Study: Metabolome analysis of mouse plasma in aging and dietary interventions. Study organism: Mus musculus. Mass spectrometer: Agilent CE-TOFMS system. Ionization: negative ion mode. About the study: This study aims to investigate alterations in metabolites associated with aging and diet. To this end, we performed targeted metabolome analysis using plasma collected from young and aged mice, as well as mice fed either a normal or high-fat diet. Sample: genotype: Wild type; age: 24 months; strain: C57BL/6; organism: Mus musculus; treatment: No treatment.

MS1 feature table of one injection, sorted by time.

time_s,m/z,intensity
238,144.996,2.0e3
238,60.093,9.7e3
238,150.049,1.9e3
238,92.622,1.7e3
239,59.983,1.6e4
239,60.230,5.9e3
240,121.356,2.2e3
240,117.984,1.6e3
240,92.292,3.6e3
240,58.585,3.5e3
241,121.766,1.6e3
242,92.392,2.8e3
242,118.136,1.9e3
242,60.265,5.6e3
242,118.642,1.6e3
242,294.982,1.5e3
244,119.778,9.2e3
244,77.994,4.3e3
244,92.314,3.5e3
245,58.794,4.1e3
245,155.004,1.7e3
246,60.754,2.9e3
246,61.291,2.1e3
246,118.540,1.9e3
246,61.487,1.8e3
246,118.825,1.7e3
247,58.492,2.1e3
247,123.989,2.2e3
248,58.723,4.2e3
248,77.023,2.5e3
249,61.738,1.5e3
250,60.845,2.7e3
251,60.203,6.3e3
251,60.401,4.6e3
252,58.892,4.0e3
252,120.831,2.7e3
252,61.140,2.6e3
252,121.387,2.0e3
253,61.327,2.0e3
253,150.044,1.6e3
253,121.740,1.5e3
254,58.937,4.5e3
254,58.723,4.1e3
254,61.582,1.7e3
255,123.989,2.5e3
256,77.023,1.6e3
257,121.228,2.3e3
257,118.047,1.9e3
257,60.207,6.2e3
257,58.825,4.1e3
257,60.836,2.9e3
257,134.044,2.7e3
257,118.794,1.6e3
257,121.824,1.5e3
258,59.983,1.6e4
258,60.166,6.9e3
258,121.138,2.9e3
258,61.204,2.3e3
258,118.502,1.9e3
259,120.174,7.3e3
259,59.626,1.4e4
259,155.000,1.5e3
260,120.243,5.8e3
260,62.027,2.6e3
260,121.407,1.8e3
261,137.048,2.4e3
261,92.448,2.3e3
261,58.972,4.4e3
261,60.782,2.9e3
262,92.191,5.2e3
262,144.996,2.0e3
263,59.743,1.1e4
263,92.147,1.1e4
264,118.971,1.8e3
265,59.851,8.9e3
265,118.934,1.7e3
265,58.821,4.2e3
265,118.174,1.9e3
265,118.654,1.9e3
265,61.445,1.8e3
266,59.983,1.6e4
266,60.094,9.9e3
266,60.185,6.7e3
266,92.370,2.9e3
266,123.994,2.0e3
266,61.856,1.6e3
267,92.398,2.7e3
267,61.281,2.1e3
267,92.515,2.0e3
267,121.490,1.8e3
267,294.976,1.7e3
268,61.646,1.8e3
269,121.625,1.7e3
270,121.195,2.3e3
271,152.060,2.7e3
271,120.243,5.8e3
271,150.044,1.6e3
273,58.847,3.9e3
273,118.325,2.0e3
273,118.648,1.8e3
273,59.657,1.4e4
273,120.173,7.4e3
273,118.870,1.6e3
274,118.553,1.9e3
274,121.510,1.7e3
275,120.454,4.1e3
275,123.990,2.2e3
275,91.036,2.1e3
275,77.023,1.5e3
276,92.240,4.1e3
277,92.162,5.8e3
277,92.342,3.0e3
278,92.191,4.6e3
279,120.588,3.4e3
279,120.946,2.5e3
279,123.994,2.1e3
279,92.133,1.1e4
280,58.574,3.2e3
280,118.465,1.8e3
281,121.349,2.1e3
281,61.683,1.5e3
281,121.496,1.8e3
281,121.541,1.7e3
282,58.660,3.8e3
282,118.584,1.9e3
282,118.546,1.9e3
283,60.492,4.1e3
283,60.827,2.7e3
284,120.920,2.7e3
284,118.509,1.8e3
285,59.983,1.6e4
285,60.094,9.9e3
285,118.933,1.9e3
285,58.941,4.6e3
285,152.060,2.4e3
286,59.630,1.5e4
287,61.209,2.2e3
288,120.511,3.8e3
288,120.780,2.7e3
288,61.295,2.1e3
288,121.439,1.9e3
288,118.464,1.8e3
289,92.147,1.1e4
289,60.185,6.7e3
289,120.319,5.2e3
289,152.064,2.7e3
289,118.730,1.7e3
290,60.166,6.7e3
290,61.113,2.7e3
291,118.502,1.8e3
291,106.022,2.2e3
291,150.048,1.9e3
291,118.642,1.8e3
292,61.632,1.7e3
293,58.736,4.0e3
293,118.439,1.9e3
293,59.983,1.5e4
293,120.997,2.4e3
293,118.312,1.9e3
293,61.391,1.9e3
295,92.264,3.8e3
295,120.920,2.5e3
295,121.227,2.3e3
295,120.588,3.5e3
295,60.800,2.7e3
295,123.989,2.2e3
295,77.023,1.6e3
296,120.230,5.6e3
296,60.949,2.6e3
297,92.133,1.1e4
297,92.163,5.8e3
297,92.191,4.8e3
297,61.200,2.3e3
297,121.490,1.8e3
297,194.984,2.6e3
297,121.645,1.6e3
298,123.994,2.1e3
298,150.048,1.7e3
299,120.460,4.2e3
299,60.704,3.3e3
299,682.021,1.7e3
300,59.980,1.5e4
300,58.660,4.1e3
300,60.808,2.9e3
300,118.079,1.9e3
301,58.942,4.6e3
301,60.447,4.4e3
301,121.330,2.0e3
301,58.522,2.7e3
301,61.336,2.1e3
303,119.772,9.4e3
303,194.989,2.2e3
303,61.591,1.7e3
304,118.781,1.8e3
305,118.350,1.9e3
305,59.983,1.6e4
305,60.664,3.2e3
305,92.470,2.2e3
305,137.048,2.1e3
305,61.528,1.7e3
